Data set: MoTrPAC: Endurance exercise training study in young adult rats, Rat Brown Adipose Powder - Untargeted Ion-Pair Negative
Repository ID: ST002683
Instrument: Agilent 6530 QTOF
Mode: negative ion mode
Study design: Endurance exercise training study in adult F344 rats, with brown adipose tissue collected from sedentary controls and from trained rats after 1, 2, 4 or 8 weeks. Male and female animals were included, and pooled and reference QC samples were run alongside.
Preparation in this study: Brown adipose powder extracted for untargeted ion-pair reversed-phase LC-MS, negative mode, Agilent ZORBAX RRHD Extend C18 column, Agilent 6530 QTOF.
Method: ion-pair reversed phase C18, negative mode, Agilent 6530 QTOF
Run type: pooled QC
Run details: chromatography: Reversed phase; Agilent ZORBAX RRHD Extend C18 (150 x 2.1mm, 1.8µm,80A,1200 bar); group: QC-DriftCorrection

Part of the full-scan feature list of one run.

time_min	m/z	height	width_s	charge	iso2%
14.47	787.221	9.1e3	7	1	18
14.47	503.362	8.3e3	5	1	-
14.47	595.290	6.9e3	5	1	-
14.47	617.272	6.8e3	6	1	26
14.47	389.294	6.6e3	38	1	-
14.47	520.268	6.6e3	5	1	-
14.47	872.194	6.4e3	8	1	-
14.47	1061.915	6.0e3	9	-	-
14.47	957.168	5.9e3	7	1	-
14.47	702.246	5.5e3	8	1	-
14.47	1146.887	5.0e3	12	1	-
14.47	354.212	4.5e3	7	-	-
14.47	1127.115	4.3e3	8	1	-
14.47	494.312	3.7e3	29	-	-
14.47	1128.005	3.0e3	23	-	-
14.47	998.008	2.7e3	7	1	92
14.47	365.221	2.6e3	4	-	-
14.47	970.217	2.4e3	10	-	-
14.47	919.990	2.1e3	23	-	-
14.49	976.941	8.9e3	9	-	-
14.49	379.142	4.1e3	9	-	-
14.49	1027.996	2.9e3	22	-	-
14.49	1018.010	2.7e3	31	-	-
14.49	955.996	2.6e3	35	-	-
14.49	931.994	2.3e3	34	-	-
14.50	794.925	5.7e3	5	-	-
14.50	472.322	4.3e3	5	1	-
14.50	494.277	4.2e3	22	-	-
14.50	1090.008	3.5e3	37	-	-
14.50	1110.007	3.3e3	37	-	-
14.50	1070.005	3.0e3	35	-	-
14.50	949.995	2.5e3	33	1	99
14.54	1044.295	1.0e4	7	1	23
14.54	291.187	3.6e3	4	-	-
14.54	1066.277	3.5e3	7	1	-
14.54	1047.997	2.8e3	14	-	-
14.54	989.998	2.5e3	35	-	-
14.55	388.232	9.0e3	5	-	-
14.55	564.293	7.3e3	5	-	-
14.55	565.304	2.7e3	4	-	-
14.55	100.931	2.5e3	57	-	-
14.55	1118.010	2.5e3	15	-	-
14.55	997.993	2.3e3	14	-	-
14.55	1100.015	2.2e3	11	-	-
14.55	756.224	2.1e3	4	-	-
14.57	611.359	5.2e3	11	1	-
14.57	581.312	4.9e3	5	-	-
14.57	1158.005	2.5e3	7	-	-
14.57	1152.006	2.5e3	9	-	-
14.57	1163.999	2.3e3	11	-	-
14.57	1094.005	2.2e3	10	-	-
14.57	985.984	2.1e3	12	-	-
14.59	768.208	6.0e3	5	1	-
14.59	974.257	5.5e3	8	1	-
14.59	853.182	4.3e3	4	-	-
14.59	489.349	3.6e3	17	1	-
14.59	1166.004	2.8e3	10	-	-
14.59	1088.001	2.5e3	10	-	-
14.59	1035.995	2.5e3	6	-	-
14.59	998.252	2.2e3	7	-	-
14.60	683.234	9.3e3	5	1	-
14.60	905.982	9.2e3	10	1	22
14.60	529.314	7.8e3	6	1	-
14.60	990.959	7.0e3	11	-	-
14.60	1160.909	3.8e3	12	-	-
14.60	592.308	2.7e3	4	-	-
14.60	987.986	2.2e3	11	1	-
14.62	518.254	6.2e3	5	-	-
14.62	280.153	4.8e3	12	-	-
14.62	1107.999	2.5e3	8	-	-
14.62	631.288	2.3e3	18	-	-
14.62	1023.987	2.1e3	9	-	-
14.64	505.330	7.9e3	8	1	-
14.64	745.445	7.8e3	4	-	-
14.64	227.195	6.9e3	8	-	-
14.64	543.351	4.6e3	5	-	-
14.64	754.499	4.2e3	4	-	-
14.64	1155.151	4.0e3	9	1	-
14.64	767.426	3.5e3	4	-	-
14.64	527.309	3.3e3	8	-	-
14.64	732.282	3.2e3	6	-	-
14.64	688.204	2.6e3	5	-	-
14.64	551.303	2.6e3	5	-	-
14.64	937.377	2.1e3	4	-	-
14.65	557.411	7.8e3	6	-	-
14.65	824.529	5.9e3	7	-	-
14.65	323.160	5.8e3	10	1	-
14.65	652.062	4.8e3	8	1	-
14.65	293.170	3.5e3	8	-	-
14.65	374.153	3.4e3	7	-	-
14.65	979.457	3.4e3	7	-	-
14.65	730.597	2.6e3	13	-	-
14.65	602.316	2.3e3	6	-	-
14.65	565.316	2.1e3	6	-	-
14.67	808.569	1.0e4	18	1	29
14.67	577.357	9.9e3	8	1	-
14.67	985.205	7.9e3	7	1	24
14.67	1070.179	6.1e3	7	1	-
14.67	647.307	3.4e3	7	-	-
14.70	1001.304	4.0e3	5	-	-
